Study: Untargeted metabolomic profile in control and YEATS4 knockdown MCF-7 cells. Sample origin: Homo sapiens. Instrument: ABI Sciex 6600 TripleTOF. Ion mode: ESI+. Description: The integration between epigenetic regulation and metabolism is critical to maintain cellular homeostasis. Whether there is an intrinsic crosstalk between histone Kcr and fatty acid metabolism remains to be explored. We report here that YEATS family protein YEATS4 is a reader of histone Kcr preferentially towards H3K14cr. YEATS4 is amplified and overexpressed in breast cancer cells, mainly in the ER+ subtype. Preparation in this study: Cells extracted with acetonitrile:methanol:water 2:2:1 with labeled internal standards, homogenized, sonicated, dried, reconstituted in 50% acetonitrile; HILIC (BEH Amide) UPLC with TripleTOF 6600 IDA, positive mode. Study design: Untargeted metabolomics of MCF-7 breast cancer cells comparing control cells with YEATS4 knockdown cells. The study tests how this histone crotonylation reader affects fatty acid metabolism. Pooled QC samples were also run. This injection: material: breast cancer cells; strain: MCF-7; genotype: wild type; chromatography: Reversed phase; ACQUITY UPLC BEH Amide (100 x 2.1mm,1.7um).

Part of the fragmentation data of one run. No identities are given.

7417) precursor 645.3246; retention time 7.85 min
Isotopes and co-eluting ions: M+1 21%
         m/z         相対強度
-------------------------
     86.0988            9
    173.1344           37
    177.0358            9
    201.1334           13
    213.0278            9
    231.0590            9
    233.0500            9
    237.0295            9
    259.1035            9
    267.0357            9
    310.1021            9
    316.1626           26
    324.0528            9
    355.0879           17
    356.0897           13
    357.0875          100
    387.0691           21
    391.2192            9
    409.1179            9
    410.1078            9
    411.0959           24
    441.0814           13
    459.9053            9
    462.2199            9
    468.1183           21
    485.1431           17
    486.1341           87
    487.7437           91
    488.2497            9
    516.1189           13
    519.6113            9
    540.1660           21
    545.2636           17
    597.1681           31
    615.1949           37
    627.1564           17

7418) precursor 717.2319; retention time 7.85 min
         m/z         相対強度
-------------------------
    148.0629            4
    180.0969          100
    181.0997           38
    184.0774            4
    223.1427            4
    230.1051            4
    251.1595            4
    279.2663            4
    292.7149            4
    298.0043            4
    316.1576            4
    348.3670            4
    355.0694            4
    374.9581            4
    376.1510            4
    391.2054            4
    487.7437            4
    488.2404            4
    492.0986            4
    507.2812            4
    508.2661            4
    529.3634            4
    529.7612            4
    545.2570            4
    549.1857            4
    556.0541            4
    570.1069            4
    570.2209            4
    576.1731            4
    578.2834            4
    586.6168            4
    588.1768           21
    595.2773            4
    619.3220            8
    645.1521            8
    717.2394           53

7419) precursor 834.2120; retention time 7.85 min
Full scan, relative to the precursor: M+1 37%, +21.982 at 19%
         m/z         相対強度
-------------------------
     45.9662           23
     79.9708           23
    101.0704           23
    104.1093           35
    180.0931           35
    184.0793           46
    221.0859           23
    222.0377          100
    317.2706           12
    317.7138           12
    320.9057           12
    323.0012           12
    326.1357           12
    326.3387           12
    329.2164           12
    330.0738           12
    331.0933           12
    345.8351           12
    350.8686           12
    353.1494           12
    354.0267           12
    362.1939           12
    364.1678           12
    366.6770           12
    374.1394           12
    608.0767           23
    650.3599           12
    651.1164           12
    662.2084           12
    662.8595           12
    717.2545           23
    717.4013           23
    717.6611           23
    816.2016           23
    816.4706           23
    822.1990           23

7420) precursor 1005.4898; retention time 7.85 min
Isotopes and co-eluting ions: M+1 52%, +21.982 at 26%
         m/z         相対強度
-------------------------
     72.0819            6
    214.9026            6
    222.0461            6
    284.3362            6
    285.1234            3
    288.1834            3
    297.1194            3
    301.2885            3
    303.2970            3
    308.9598            3
    309.8522            3
    319.6833            3
    324.0351            3
    394.1043            6
    428.0477            3
    428.8971            3
    467.4527            6
    477.0607            6
    491.9396            3
    492.0736            3
    508.2787            3
    514.9064            3
    515.1424            3
    522.5114            6
    571.6649            6
    635.1639            6
    698.1095            3
    704.3244            3
    705.0780            3
    833.9634            6
    834.1826            8
    834.4505            6
    864.7336            6
    920.8959            6
    987.4752            6
   1005.5000          100

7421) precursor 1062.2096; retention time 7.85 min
         m/z         相対強度
-------------------------
    253.7385           10
    257.0107           10
    266.2371           10
    271.2202           10
    272.1514           10
    272.6989           10
    274.7170           10
    399.4821           10
    403.1674           10
    430.3011           20
    494.1208           10
    499.2826           10
    502.6609           10
    504.7111           10
    505.0016           10
    536.0551           20
    578.7499           10
    586.7802           10
    592.8624           10
    635.1710          100
    658.3408           20
    677.3531           20
    716.0619           20
    723.4026           10
    796.7258           10
    869.6047           10
    870.1642           10
    873.6044           10
    898.9916           20
   1005.0322           20
   1005.4644           40
   1012.5714           20
   1053.6300           20
   1053.8217           30
   1058.0688           20
   1059.2074           20

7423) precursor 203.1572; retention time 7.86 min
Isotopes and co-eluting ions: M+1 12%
         m/z         相対強度
-------------------------
     46.0663           14
     70.0690          100
     71.0619           23
     72.0820            5
     88.0885           18
    115.0921            3
    116.0757           13
    158.1352           15

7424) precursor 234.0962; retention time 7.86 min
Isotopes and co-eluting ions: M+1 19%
         m/z         相対強度
-------------------------
     41.0397            3
     53.0406            2
     56.0513            5
     70.0643            6
     71.0654            3
     78.0384            2
     80.0513            7
     83.0373            3
     84.0457            9
     88.0898            2
    106.0311            5
    111.0440            6
    116.0742            2
    123.0563          100
    155.0751            3
    158.1334            2
    173.0883            6
    217.1191            2

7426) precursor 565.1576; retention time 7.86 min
         m/z         相対強度
-------------------------
    136.0704           36
    151.0570           18
    166.9498           18
    169.0647           18
    176.9125           18
    177.0397           54
    178.1221           18
    184.0851           18
    211.0307           54
    212.1858           18
    216.9742           18
    219.0409           18
    222.2473           18
    226.0937           18
    231.0613           54
    235.0239           18
    240.7331           18
    258.0799           36
    260.0774           36
    269.7666           18
    285.0928           18
    286.0570           18
    290.0379           36
    306.0815           18
    321.2056           18
    330.0561           18
    333.0783           36
    361.0851           36
    361.2213           18
    361.7236           18
    367.0838           36
    377.4389           18
    410.0312           36
    436.1194          100
    490.1213           89
    548.1195           36

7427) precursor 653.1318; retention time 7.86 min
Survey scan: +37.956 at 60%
         m/z         相対強度
-------------------------
     70.0667           67
    151.0449           33
    162.1992           33
    177.0378           33
    178.8582           33
    184.0794           33
    187.9551           33
    197.9651           33
    213.0649           33
    218.7498           33
    219.9341           33
    226.7620           33
    235.2394           33
    245.1425           67
    250.0984           33
    279.0246           33
    313.1042           33
    323.1884           33
    328.2637           33
    340.9575           33
    345.1666           33
    349.2018           33
    373.1753           33
    380.0344           33
    395.0845           33
    413.3847           33
    414.2709           33
    420.8703           33
    423.1424           33
    429.2672           33
    436.1194           67
    441.1378           33
    453.2153           33
    523.0869           33
    524.0838          100
    533.9360           33

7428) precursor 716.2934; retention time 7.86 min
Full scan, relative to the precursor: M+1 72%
         m/z         相対強度
-------------------------
    120.0828            2
    129.0661            2
    180.0932          100
    310.7536            2
    450.5087            2
    613.2623            2
    653.1230            3

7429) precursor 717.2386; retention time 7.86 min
         m/z         相対強度
-------------------------
     72.0820            9
    158.9634            4
    159.0945            4
    177.0341            4
    180.0914          100
    181.0923           18
    184.0851            4
    191.2273            4
    229.9156            4
    232.0772            4
    234.2855            4
    245.1975            4
    251.1641            9
    253.2397            4
    269.7804            4
    272.3000            9
    279.0998            4
    312.0904            4
    314.1196            4
    355.0882            9
    370.6574            4
    376.1649            4
    395.2186            4
    446.1671            4
    453.3858            4
    453.8767            4
    456.2391            4
    484.1627            4
    489.1883            4
    489.4432            9
    531.8240            4
    588.1977            9
    622.0359            4
    626.7557            9
    699.2467           13
    717.2437           29

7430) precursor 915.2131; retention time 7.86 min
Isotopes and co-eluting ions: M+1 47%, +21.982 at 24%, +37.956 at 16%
         m/z         相対強度
-------------------------
     70.0690            6
    179.0631            3
    180.0951            9
    181.1018            6
    184.0851            3
    189.1844            3
    245.1535            3
    308.1060          100
    314.1395            3
    316.7929            3
    337.6982            3
    348.3488            3
    351.0189            3
    362.1862            3
    367.1457            3
    405.1681            3
    442.0060            3
    488.0606            3
    488.7315            3
    490.2302            3
    505.7602            3
    507.8642            3
    511.1792            3
    583.0894            6
    614.1535            3
    632.1609            3
    633.0517            3
    633.4690            3
    664.0763            3
    666.8243            3
    699.1798            3
    712.1191           98
    715.8932            3
    717.2437            9
    797.4088            6
    915.2034            6

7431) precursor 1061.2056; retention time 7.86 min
         m/z         相対強度
-------------------------
    184.0775           11
    200.8646           11
    246.1513           11
    257.9016           11
    308.1133           17
    340.9835           11
    355.0829            6
    355.7055            6
    356.7452            6
    363.1176            6
    364.2807            6
    368.0726            6
    370.0570            6
    372.1498            6
    378.0753            6
    387.2104            6
    392.8724            6
    400.4605            6
    420.2680            6
    422.9314            6
    444.2929           11
    530.7454           11
    614.0978           11
    635.1432           11
    703.2437           11
    712.1191           22
    865.2137            6
    878.2010            6
    881.2773            6
    885.7136            6
    893.0985            6
    915.3182           11
    915.4543           17
    915.6287           17
   1025.2539           11
   1061.2079          100

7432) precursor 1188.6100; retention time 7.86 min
         m/z         相対強度
-------------------------
    202.0634            4
    211.0429            4
    261.9778            4
    384.7834            4
    387.1883            4
    391.3224            4
    442.3430            9
    509.3570            4
    510.4645            4
    568.6016            9
    600.3839            4
    603.9671            4
    609.7869            4
    612.7333            4
    612.9734            4
    613.1926            9
    613.8958            4
    616.6149            4
    634.7714            4
    635.1963            9
    738.7584            9
    793.1840            4
    795.7627            4
    800.4119            4
    805.3697            4
    857.4390            4
    860.2355            4
    875.0969            4
    974.7937            4
    979.1556            4
    993.1236            4
    993.8766            4
   1061.2399            9
   1061.6108            9
   1096.6594            9
   1188.6168          100

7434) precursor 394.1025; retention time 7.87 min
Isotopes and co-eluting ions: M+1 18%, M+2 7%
         m/z         相対強度
-------------------------
     86.0402            9
     97.0548           57
    113.0627            4
    137.0624            5
    154.0844            4
    164.0498            4
    165.0612            4
    182.0847          100
    309.0762            5
    314.1320            4
    394.1046           15

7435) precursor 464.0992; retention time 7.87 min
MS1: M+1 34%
         m/z         相対強度
-------------------------
     97.0340            2
    136.0720            2
    162.0865            2
    182.0847            4
    184.0737            2
    192.0619            2
    206.0665            2
    234.0747            3
    251.2978            2
    252.0848          100
    337.2077            2
    343.0237            4
    394.1046            2
    431.4391            2
    464.0985            4

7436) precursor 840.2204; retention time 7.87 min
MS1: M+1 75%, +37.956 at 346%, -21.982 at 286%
         m/z         相対強度
-------------------------
     70.0655           12
     86.0989           18
    104.1123           12
    120.0812           12
    184.0794           24
    206.0645           12
    246.7757           12
    252.0870           41
    254.1732            6
    263.8624            6
    265.2888            6
    265.9210            6
    267.7115            6
    270.7993            6
    271.2621            6
    282.0659            6
    288.2408            6
    289.3418            6
    431.1677            6
    431.3311            6
    439.8164            6
    440.1908            6
    441.1703            6
    444.2248            6
    444.3285            6
    447.0105            6
    523.6271           12
    599.0073            6
    601.3726            6
    602.5277            6
    657.1699           18
    734.9741           12
    744.9020           12
    761.0020           12
    822.2520           12
    840.2217          100

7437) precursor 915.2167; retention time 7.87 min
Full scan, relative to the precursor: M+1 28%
         m/z         相対強度
-------------------------
     70.0667            5
     86.0976            3
    120.0859            3
    125.9936            3
    179.0518            5
    184.0794            3
    204.0902            3
    308.1010          100
    448.8696            3
    511.1951            3
    523.8812            3
    583.0690            3
    613.1857            5
    709.7284            3
    712.1266           87
    840.2706            5
    843.4023            3
    892.9977            3
    909.3329            3
    912.3316            3

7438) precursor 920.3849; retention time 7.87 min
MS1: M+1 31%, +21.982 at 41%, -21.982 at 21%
         m/z         相対強度
-------------------------
     72.0844            5
    138.0563            8
    184.0775            8
    190.0901            5
    198.8183            5
    204.0882            8
    237.7854            5
    268.1003            5
    298.1137           17
    308.0985            8
    327.1417            5
    339.1408            8
    357.1621           19
    366.1581           15
    375.1707            5
    388.9379            5
    392.8585            5
    393.1761           16
    441.3681            5
    502.5857            5
    527.2641            5
    528.2068           76
    546.2391            5
    596.2759            5
    613.2101            5
    614.1779            5
    635.1786            5
    691.3202            5
    712.1491            8
    731.2982            5
    758.3409           18
    902.4045            8
    915.4841           10
    915.6371            8
    915.8157            8
    920.3892          100

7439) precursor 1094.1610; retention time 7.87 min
         m/z         相対強度
-------------------------
    127.9017            2
    184.0756            2
    239.2570            2
    257.8587            2
    275.1390            2
    280.1832            2
    298.1137            2
    528.2133            2
    548.1392            1
    550.0591            1
    559.5596            1
    563.6961            1
    573.2962            1
    576.3422            1
    577.9121            1
    579.2745            1
    582.0311            1
    586.3245            1
    589.9100            1
    599.3135            1
    599.8709            1
    601.6346            1
    602.1655            2
    603.8669            1
    609.1520            1
    609.8806            1
    612.7786            1
    613.1996            1
    614.1884            1
    617.2746            1
    618.9448            1
    631.8182            2
    920.4062            2
   1090.7615            2
   1091.4950            2
   1094.1617          100

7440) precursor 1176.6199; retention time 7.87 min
         m/z         相対強度
-------------------------
    259.8145            2
    268.9570            2
    271.2875            2
    271.7924            2
    277.8779            2
    312.8829            5
    405.4001            2
    413.2532            2
    526.6318            2
    527.8257            2
    528.7949            2
    529.2150            2
    529.9103            2
    546.2522            5
    601.0866            2
    603.8082            2
    608.9786            2
    613.1891            5
    681.9811            5
    766.9958            2
    770.7836            2
    771.5563            2
    802.1066            5
    979.4240            5
   1004.9349            5
   1092.5073            5
   1093.7666            5
   1093.9664            7
   1094.1664           52
   1094.3708           74
   1094.5615           62
   1094.7708            7
   1094.9661            5
   1153.2950            5
   1162.8075            5
   1176.6359          100

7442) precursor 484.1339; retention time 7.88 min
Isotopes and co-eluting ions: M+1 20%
         m/z         相対強度
-------------------------
     72.9616           10
    107.9995           10
    130.0514           31
    130.8733           10
    131.0470           10
    131.9979           10
    136.9142           10
    145.0600           10
    151.0465           10
    157.8948           10
    165.0900           10
    177.0358           41
    179.0554           20
    185.0415           10
    206.0623           20
    208.7725           10
    209.0122           31
    211.0264           31
    231.0590           75
    235.0345           41
    236.2231           10
    239.2372           10
    257.0896           10
    274.1094           10
    276.0814           10
    288.0784           10
    306.0813           10
    319.1383           10
    319.9623           10
    328.9130           10
    337.0629           10
    338.0699           10
    342.1572           10
    355.1011          100
    409.1009           41
    421.1122           20

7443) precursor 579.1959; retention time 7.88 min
         m/z         相対強度
-------------------------
    129.0740           40
    130.0514           60
    156.9145           20
    177.0395           40
    184.0755           20
    185.0893           20
    201.0338           60
    208.1496           20
    211.0244           40
    229.0468           20
    231.0505           80
    235.0280           40
    258.0617           40
    260.7598           20
    298.0383           20
    300.0822           20
    304.0807           80
    305.9977           20
    309.1006           20
    325.0199           20
    328.7983           20
    331.8763           20
    333.0627           20
    338.1733           20
    344.0627           20
    347.7587           20
    355.0826           60
    363.9560           20
    375.1132           40
    380.0040           20
    384.8741           20
    387.0718           20
    432.1426           40
    450.1505          100
    504.1524           40
    561.1826           40

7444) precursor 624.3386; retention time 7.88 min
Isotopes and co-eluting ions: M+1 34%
         m/z         相対強度
-------------------------
     70.0690           43
     81.9345           17
    106.0542           17
    146.8683            9
    183.1500          100
    184.0774            9
    190.8231           17
    198.9866            9
    207.0440            9
    211.1469           53
    213.9498            9
    217.0941            9
    221.0984            9
    230.8946            9
    235.1013            9
    258.1565            9
    274.1117            9
    295.1049           17
    304.0587            9
    313.2084           17
    315.8428            9
    348.1729            9
    349.9031            9
    355.0958           17
    360.8846            9
    369.1246            9
    376.3691           17
    385.0781            9
    396.2276            9
    422.4428            9
    475.3157           17
    508.0190            9
    517.1763            9
    536.0843            9
    605.9438           17
    624.3404           17

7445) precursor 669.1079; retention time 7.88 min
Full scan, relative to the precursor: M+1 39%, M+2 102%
         m/z         相対強度
-------------------------
     70.0631            8
    138.9228            4
    145.0668            4
    146.9824            4
    158.1492            4
    158.8109            4
    170.7994            4
    183.1328            4
    184.0869            4
    192.8670            4
    199.0758            4
    203.9897            4
    216.2521            4
    231.0590            4
    252.1449            4
    306.0641            4
    318.0070            8
    320.9560           13
    346.0023            4
    348.0601            4
    361.9934            4
    364.0257            8
    367.0108            4
    377.9876            4
    396.0038           21
    406.8442            4
    409.0497            4
    411.0218            4
    445.1136            4
    447.1350            4
    450.2220            4
    460.2641            4
    540.0582           17
    594.0743           17
    651.1056           13
    669.1048          100

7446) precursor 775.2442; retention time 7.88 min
         m/z         相対強度
-------------------------
    177.0451           13
    184.0755           13
    185.1027           13
    199.1155           13
    226.0492           13
    238.0865           13
    264.0060           13
    274.1001           13
    316.1301           13
    320.9560           13
    332.1913           13
    336.1167           13
    336.9391           13
    355.0746           27
    426.7664           13
    426.8999           13
    428.0535           13
    455.2157           13
    460.2791           13
    484.1407           40
    487.3402           13
    494.8990           13
    503.1526           13
    504.1050           13
    523.5720           13
    527.1927           13
    537.8787           13
    550.1642           40
    603.3037           13
    613.1922           27
    647.2134           27
    664.0142           27
    669.0975           40
    739.2431           40
    757.2571           40
    775.2335          100

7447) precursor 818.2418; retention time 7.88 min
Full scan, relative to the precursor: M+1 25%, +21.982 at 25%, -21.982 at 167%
         m/z         相対強度
-------------------------
    146.0672            6
    179.1796            3
    184.0793           18
    186.0600            3
    194.9669            3
    201.0836            3
    202.0653            3
    206.0644           27
    207.7706            3
    256.8485            3
    260.2948            3
    282.1696            3
    288.8876            3
    301.3007            3
    330.1478            6
    331.1444            6
    369.1759            3
    404.2376            3
    415.1922            3
    416.4704            3
    429.2173            8
    430.2253           14
    455.8576            3
    457.5335            3
    475.4168            6
    526.9636            6
    534.6600            6
    541.2411            3
    549.2285            3
    549.8610            3
    565.0612            3
    590.9374            3
    595.3218            6
    635.1781           11
    775.2648            6
    818.2345          100

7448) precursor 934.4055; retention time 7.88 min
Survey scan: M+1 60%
         m/z         相対強度
-------------------------
    168.0701            8
    184.0717            4
    184.8886            4
    204.1081            4
    206.0623            8
    212.1099            4
    223.8486            4
    281.0352            4
    316.1701            4
    330.0967            4
    345.1350            4
    367.1589            4
    369.1678            8
    370.2000            4
    372.2064            4
    392.1733            4
    407.2043           13
    503.0738            4
    516.8694            4
    528.2129           17
    534.3708            4
    535.8500            4
    536.9209            4
    550.2928            4
    610.2689            4
    611.0573            4
    613.1992           17
    621.8602            4
    638.0929            4
    754.3362            4
    764.8522            4
    772.3406           13
    775.1201            4
    818.2586           13
    836.2174           13
    934.4048          100

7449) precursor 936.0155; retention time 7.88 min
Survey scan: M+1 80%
         m/z         相対強度
-------------------------
    152.8551            2
    159.8966            2
    179.1382            2
    185.0779            2
    186.1309            2
    190.1985            2
    204.0880            2
    244.7442            2
    271.8918            2
    277.8402            2
    286.2113            2
    314.1841            2
    339.2570            2
    412.6703            2
    446.9805            2
    451.7650            2
    470.1852            2
    497.1902            2
    520.2266            2
    522.9548            2
    528.2161            2
    613.1783            7
    622.1476            2
    649.4535            2
    685.4569            2
    685.6335            2
    699.7554            2
    709.4359            5
    735.8729            5
    775.0927            2
    778.1710            2
    782.4069            2
    825.9833            2
    826.7388            2
    934.4263           12
    936.0121          100

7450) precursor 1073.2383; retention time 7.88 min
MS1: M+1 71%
         m/z         相対強度
-------------------------
    184.0812            2
    308.1082            1
    330.0712            1
    341.1156            1
    348.0496            1
    353.2577            1
    378.2964            1
    402.4171            1
    419.1189            1
    437.1734            1
    446.1311            1
    464.1465            1
    477.1773            1
    566.2177            5
    601.1551            1
    613.1957            1
    635.1604            1
    646.1805            4
    664.2206            2
    711.8036            1
    766.2209            1
    854.5847            1
    936.0121            4
    936.5239            1
    944.1907            4
    945.1841            1
    952.5479            1
   1036.5067            1
   1053.4338            1
   1053.6392            1
   1053.8308            2
   1054.0635            1
   1054.2323            1
   1055.2318            2
   1069.9418            1
   1073.2357          100

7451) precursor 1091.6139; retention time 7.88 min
         m/z         相対強度
-------------------------
    172.9754            2
    184.0793            2
    188.7920            2
    250.2449            2
    453.8464            2
    465.1584            2
    613.1609            2
    646.1769            2
    755.4405            2
    802.0662            2
    826.6378            2
    917.1127            2
    944.1647            2
    953.1899            2
   1026.0453            2
   1043.1731            2
   1048.8593            2
   1053.0234            2
   1053.6255            2
   1053.8308            2
   1054.0452            2
   1054.2140            2
   1072.8812            2
   1073.0286            2
   1073.2634            9
   1073.6041            2
   1085.7628            2
   1087.1062            2
   1088.3530            2
   1088.4875            2
   1088.6591            2
   1088.8075            2
   1089.2944            2
   1089.8279            2
   1091.6010          100

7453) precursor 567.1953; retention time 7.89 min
         m/z         相対強度
-------------------------
    130.0562           20
    131.0486           13
    133.0625            7
    136.1506            7
    144.0175            7
    159.0377            7
    160.0708            7
    176.8619            7
    177.0470            7
    179.0554           52
    181.0090            7
    181.1413            7
    195.1926            7
    196.9992            7
    217.0320            7
    226.0767            7
    233.0715           13
    242.0824           13
    260.0976           20
    276.0744            7
    279.0103            7
    288.0426            7
    290.0999            7
    291.0822            7
    302.9765            7
    308.1082          100
    308.8635            7
    309.0982            7
    311.7724            7
    323.3549            7
    395.2910            7
    418.0895            7
    420.1121            7
    492.1672           13
    549.1856           13
    550.1511           13

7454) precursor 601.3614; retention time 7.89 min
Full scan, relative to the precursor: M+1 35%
         m/z         相対強度
-------------------------
     70.0666            5
    126.0629            5
    177.1069            3
    192.1105            3
    195.1200            8
    213.1283           17
    308.0909            3
    310.1913           34
    407.2411          100
    503.0864            3
    504.3070           18

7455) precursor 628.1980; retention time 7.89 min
         m/z         相対強度
-------------------------
     70.0666           15
     84.0842           22
    101.1113           15
    129.1044          100
    148.0681           15
    177.0377           15
    208.1192           15
    209.1016           15
    211.1571           15
    212.1058           15
    225.1373           15
    226.1232           36
    231.0484           22
    243.1594           43
    297.0831           15
    308.1008           15
    325.2049           15
    363.0932           22
    407.2496           63
    409.0952           15
    426.1366           36
    436.2717           22
    453.3017           36
    475.1196           15
    482.1111           15
    491.2478           15
    492.1422           29
    504.3038           22
    529.9973           29
    531.8366           22
    538.1461           22
    545.8380           22
    554.8451           22
    555.1795           29
    601.3618           53
    619.8712           22

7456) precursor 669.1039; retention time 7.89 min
         m/z         相対強度
-------------------------
    176.0349            7
    177.1461            7
    180.1742            7
    184.0774           14
    185.0779            7
    206.0664           14
    208.1090            7
    231.0633            7
    233.2947           14
    244.2476            7
    248.0732            7
    300.9861            7
    308.1871           14
    312.3857            7
    314.3610            7
    320.9636           20
    325.1998           14
    330.0227            7
    345.3569            7
    362.0041           14
    364.0150           14
    396.0010           34
    411.0218           14
    426.1337           14
    437.0323           14
    453.2987           14
    492.1360           14
    529.9941           14
    539.0495           14
    540.0615           20
    552.9333           14
    594.0606           20
    619.8712           14
    628.3747          100
    651.1056           20
    656.3878           14

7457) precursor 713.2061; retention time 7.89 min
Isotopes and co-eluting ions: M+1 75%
         m/z         相対強度
-------------------------
     51.0433           50
    152.8429           25
    173.9379           25
    184.0774          100
    187.1158           25
    222.8531           25
    235.1745           25
    243.0213           25
    286.1115           25
    308.1082           50
    309.1006           25
    356.9813           25
    360.0601           25
    370.9251           25
    395.9926           50
    402.2255           25
    406.0962           25
    437.0911           50
    490.7838           25
    501.0427           25
    501.2346           25
    502.3049           25
    505.4375           25
    518.0236           25
    540.0451           25
    545.1093           50
    555.6035           25
    563.9559           25
    568.4940           25
    575.9977           25
    584.1618           75
    585.7559           25
    588.4836           25
    594.0743           50
    638.1675           75
    669.0975           75

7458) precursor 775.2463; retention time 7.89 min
         m/z         相対強度
-------------------------
     70.0666           32
    169.1011           21
    171.0861           11
    173.0475           21
    174.0695           11
    177.0377           11
    184.0850           11
    195.8352           11
    214.2130           11
    227.1048           11
    232.0363           11
    236.9494           11
    238.0844           11
    240.1750           11
    264.8150           11
    274.1047           54
    275.2087           11
    306.0321           11
    409.0866           11
    421.0978           21
    428.0477           11
    470.9626           11
    471.6552           11
    484.1345           54
    494.2677           11
    494.9584           11
    498.1057           11
    502.2451           11
    509.1155           11
    550.1379           43
    597.3295           21
    646.1984           21
    677.2068           21
    739.2354           32
    757.2416           57
    775.2531          100

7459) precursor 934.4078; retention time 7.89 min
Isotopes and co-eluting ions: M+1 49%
         m/z         相対強度
-------------------------
    126.8341            7
    184.0831            4
    191.7892            4
    194.2435            4
    195.8667            4
    201.7817            4
    204.0921           11
    250.1893            4
    251.1595            4
    252.9958            4
    269.0905            4
    326.9915            7
    366.1551            7
    367.1589            7
    407.2043            7
    443.2032            7
    453.1700            4
    484.1407            7
    486.3263            4
    528.2194           18
    532.3002            7
    592.1611            7
    610.2551            4
    613.1887           11
    613.5646            4
    616.6353            4
    623.2452            4
    625.8056            4
    644.0923            4
    649.5609            4
    650.2238            4
    770.4475            7
    772.3406            7
    775.2570            7
    883.6396            7
    934.4048          100

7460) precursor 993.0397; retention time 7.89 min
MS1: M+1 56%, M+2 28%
         m/z         相対強度
-------------------------
    164.9329            1
    168.8380            1
    180.0365            1
    184.0812            1
    195.2378            1
    284.7747            1
    326.1407            1
    331.6843            1
    339.2234            1
    409.3795            1
    410.7256            1
    415.6877            1
    419.2167            1
    443.9757            1
    484.1252            1
    515.9880            1
    516.2881            1
    521.1694            1
    522.9805            1
    529.8776            1
    531.2145            1
    534.3871            1
    619.2555            1
    621.4677            1
    627.5154            1
    630.9631            1
    698.3583            1
    705.8357            1
    707.5954            1
    793.5594            1
    797.1503            1
    797.2654            1
    934.4219            4
    988.4780            1
    989.9410            1
    993.0475          100

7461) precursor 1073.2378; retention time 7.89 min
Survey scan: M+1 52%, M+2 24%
         m/z         相対強度
-------------------------
     72.0819            1
    184.0774            1
    199.9870            1
    326.2093            1
    330.0738            1
    364.8359            1
    437.1734            1
    464.1405            2
    566.2244            2
    613.1818            1
    614.1740            1
    632.2382            1
    646.1877            5
    662.0890            1
    664.1989            2
    832.9410            1
    934.1900            1
    934.4821            1
    938.1675            1
    944.1907            3
    965.9323            1
    973.6700            1
    993.0342            4
    993.5215            2
   1000.5817            1
   1019.3308            1
   1036.5022            1
   1036.8145            1
   1042.5105            1
   1047.1213            1
   1053.6300            1
   1053.8262            1
   1054.0361            1
   1055.2410            2
   1069.8821            1
   1073.2496          100
